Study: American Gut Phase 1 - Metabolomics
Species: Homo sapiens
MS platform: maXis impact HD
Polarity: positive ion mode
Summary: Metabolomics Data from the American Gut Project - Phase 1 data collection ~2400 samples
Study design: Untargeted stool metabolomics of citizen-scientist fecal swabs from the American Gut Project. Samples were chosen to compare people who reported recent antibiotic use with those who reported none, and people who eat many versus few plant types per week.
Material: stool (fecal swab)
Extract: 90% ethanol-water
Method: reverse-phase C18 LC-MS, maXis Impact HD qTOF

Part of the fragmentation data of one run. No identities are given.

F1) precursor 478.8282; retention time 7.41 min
{85.1006;9  89.0571;5  100.0756;8  126.1363;5  133.0852;16  171.1352;10  177.1135;11  180.0248;7  185.0608;7  199.1751;6  221.2388;7  232.1314;5  234.8785;6  255.2302;21  283.2608;100  284.2656;27  292.2323;5  474.5771;6}

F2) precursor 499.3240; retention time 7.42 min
{89.0587;8  95.0806;3  133.0801;5  171.1353;2  196.9862;2  252.1856;3  261.2581;5  283.2639;25  289.1558;2  320.3002;3  369.2170;2  381.2932;2  408.2392;3  439.3312;3  441.3391;3  497.3193;5  497.3397;7  499.3237;100}

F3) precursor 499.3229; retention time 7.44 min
{99.0797;2  157.1021;2  188.0993;2  203.1294;2  215.1317;3  261.2586;2  283.1336;2  283.2589;21  284.2690;4  299.1677;2  311.3069;2  381.2961;2  492.3360;3  492.8489;2  496.3196;2  497.2554;2  497.3325;6  499.3252;100}

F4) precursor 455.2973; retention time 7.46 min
{81.0688;14  99.1156;8  119.0882;6  133.0833;9  161.1340;6  163.1020;8  177.1041;7  199.1651;6  223.0227;8  283.2616;11  305.3065;6  313.2700;6  333.2786;7  385.1030;5  410.3516;7  437.2450;6  438.3505;8  455.2974;100}

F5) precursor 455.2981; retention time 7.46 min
{133.0861;7  163.1482;5  166.0960;6  205.1599;7  224.0929;3  240.2051;6  267.2684;4  283.2596;11  284.2769;4  329.1901;9  346.7231;8  393.2838;7  393.3636;5  435.3513;4  453.3762;4  455.2972;100}

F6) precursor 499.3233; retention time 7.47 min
{89.0601;7  109.0964;4  131.0711;3  175.1531;3  217.0974;3  228.1334;3  233.0671;3  252.1898;3  257.2202;3  261.2598;6  263.2118;3  283.2726;4  381.2525;3  441.3163;3  442.3402;4  475.3824;3  497.3473;9  499.3267;100}

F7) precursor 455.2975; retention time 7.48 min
{83.0837;7  100.0838;9  121.0125;6  162.1288;8  227.1992;5  275.0941;8  283.2575;10  321.1800;6  323.2614;5  394.7682;5  395.7442;5  421.2109;5  452.5141;9  452.7387;4  453.2897;6  453.3449;8  455.2935;100}

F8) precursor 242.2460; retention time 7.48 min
{85.1009;35  127.1468;13  183.1471;20  226.1148;10  236.8760;9  242.2490;100}

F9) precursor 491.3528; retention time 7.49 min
{87.0479;7  147.1186;5  155.0979;5  175.1430;5  205.1967;8  227.2006;7  243.1272;8  255.2334;12  256.2363;13  265.2590;7  283.2620;100  284.2657;29  303.1802;6  309.2782;14  330.1928;10  449.2180;5  488.3559;9  489.3224;7}

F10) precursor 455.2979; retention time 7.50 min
{86.0958;9  111.0413;10  118.0493;6  119.0853;6  151.1462;10  187.1052;8  199.1381;8  203.1859;9  222.1550;6  254.1466;10  288.0737;6  303.1184;8  319.3019;8  333.2726;8  341.1753;6  437.2132;5  453.3424;12  455.2994;100}

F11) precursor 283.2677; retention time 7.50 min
{85.0263;74  85.0993;71  87.0429;90  133.0861;100  180.1409;55  188.8593;61  220.1732;77  231.8930;68  242.2737;61  264.2647;52}

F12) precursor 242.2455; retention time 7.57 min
{85.1004;11  199.8032;15  242.2434;100}

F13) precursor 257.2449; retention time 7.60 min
{83.0889;8  85.1016;5  87.0818;5  89.0594;11  93.0702;5  97.1037;7  103.0732;17  121.0851;12  131.1016;5  139.1137;7  145.1206;5  149.1306;6  181.1635;7  201.1877;5  219.1881;11  219.2153;7  237.2240;5  257.2462;100}

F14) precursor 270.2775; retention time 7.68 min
{253.2166;3  270.2776;100}

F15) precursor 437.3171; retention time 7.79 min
{85.1025;2  95.0856;4  98.9827;55  116.9968;3  137.1430;2  147.0466;2  222.1453;2  267.1683;2  307.1523;1  321.1357;1  338.2345;2  350.3469;2  367.2484;2  377.2611;4  398.2594;3  399.2674;2  435.2245;2  437.3226;100}

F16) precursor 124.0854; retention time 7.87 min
{123.0851;4  124.0402;10  124.0842;100}

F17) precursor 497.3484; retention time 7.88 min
{89.0581;20  97.1016;16  98.9890;7  146.0882;6  149.1261;9  171.1363;19  172.1377;12  227.2001;18  228.2043;14  311.2933;44  312.3017;8  472.2484;7  494.3150;13  494.5622;12  494.8141;17  495.3167;9  495.5436;7  497.3419;100}

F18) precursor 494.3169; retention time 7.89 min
{89.0564;16  95.0854;7  99.0792;9  124.0822;7  133.0872;27  171.1369;23  177.1122;23  199.1736;22  227.2006;13  228.2125;8  266.1601;8  267.2775;7  297.2749;12  301.1983;7  311.2954;100  312.3013;32  415.2527;8  494.3133;24}

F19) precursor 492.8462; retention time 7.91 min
{89.0581;20  133.0884;17  152.0570;5  155.0969;5  168.0793;4  171.1366;15  175.0995;4  177.1100;8  199.1268;7  199.1725;9  284.2606;4  297.2751;7  298.2843;7  311.2109;5  311.2947;100  312.2985;17  313.2957;4  476.2109;4}

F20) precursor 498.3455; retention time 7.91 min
{89.0566;22  102.0595;6  133.0867;31  141.1294;6  155.0986;6  173.0244;6  177.1166;16  221.1337;6  264.1795;7  311.2944;100  312.2969;35  424.1742;6  495.1857;7  495.3202;73  495.5701;7  495.8218;62  496.3267;36  496.8275;15}

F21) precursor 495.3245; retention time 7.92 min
{85.0999;3  87.0457;3  89.0577;14  109.1018;3  124.0795;3  131.0676;4  133.0845;14  134.0882;4  155.0975;3  171.1331;3  177.1133;16  221.1409;5  244.1526;3  311.2438;4  311.2920;75  312.2990;16  313.3012;3  495.3232;100}

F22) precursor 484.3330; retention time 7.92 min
{81.0694;4  87.0416;6  89.0597;7  113.0897;4  115.1093;4  166.0888;4  175.1288;4  177.1163;4  239.2687;4  247.2358;4  273.1685;4  311.2931;100  312.2967;16  313.2963;5  377.2456;4  421.7958;5  437.2385;4  453.2726;4}

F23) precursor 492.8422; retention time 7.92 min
{80.0546;3  81.0680;3  89.0576;10  102.0684;4  123.1162;5  133.0853;21  171.1355;5  177.1086;8  185.1344;3  221.1396;6  283.2611;3  297.2760;7  310.2974;3  311.2936;100  312.2960;12  428.6889;3  455.2932;4  459.2854;3}

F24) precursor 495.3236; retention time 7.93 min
{83.0827;2  87.0427;3  89.0579;11  95.0864;2  98.9828;2  133.0845;11  137.1284;2  175.0934;3  177.1121;5  199.1188;3  221.1379;3  265.1711;2  283.1705;2  283.2617;2  311.2939;47  312.2958;12  493.3460;2  495.3223;100}

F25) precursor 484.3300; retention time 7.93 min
{89.0577;13  95.0861;13  133.0827;8  166.0896;6  173.1522;5  174.1652;5  188.0990;5  189.1632;5  210.1147;7  227.2067;10  250.1729;6  267.2668;11  311.2921;100  312.2899;27  313.2887;6  367.1867;6  443.2642;6  465.4101;6}

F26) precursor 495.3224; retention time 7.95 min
{83.0837;3  89.0602;6  98.9836;2  109.0995;2  117.0918;4  133.0870;8  137.1305;2  155.0949;3  161.1145;3  177.1121;9  199.1338;2  200.1796;2  221.1407;4  267.2739;2  311.2936;65  312.2982;13  313.2981;3  495.3215;100}

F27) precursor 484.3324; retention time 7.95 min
{81.0687;8  95.0836;12  133.0835;8  166.0838;8  177.1076;6  183.2252;10  201.1660;13  265.1639;7  267.2665;12  268.2753;19  276.1589;7  311.2918;100  312.2145;7  312.2995;24  313.2830;8  351.1973;7  363.2433;8  481.3491;6}

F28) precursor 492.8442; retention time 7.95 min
{87.0461;8  89.0607;28  93.0721;8  97.1022;9  123.1161;7  133.0827;33  177.1128;7  221.1315;9  227.1958;12  257.2511;8  267.2695;8  283.2595;7  287.1825;10  297.2954;9  311.2946;100  312.2972;41  456.2987;7  484.3294;9}

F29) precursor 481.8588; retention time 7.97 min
{83.0832;8  133.0866;14  173.1504;11  177.1089;9  239.1511;5  267.2679;10  310.2405;6  311.2229;8  311.2954;100  312.2506;5  312.2930;20  312.3735;8  324.8091;7  375.1868;7  420.3775;7  429.2926;6  445.3009;6  480.2984;11}

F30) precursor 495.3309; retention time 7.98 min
{85.1048;8  89.0598;5  133.0916;31  134.0911;5  155.1040;7  159.1050;7  171.1341;5  177.1143;9  221.1415;10  280.2575;6  311.2935;100  311.7273;8  312.2983;7  313.2677;5  403.9980;7  484.3375;6  492.2939;5  493.2216;5}
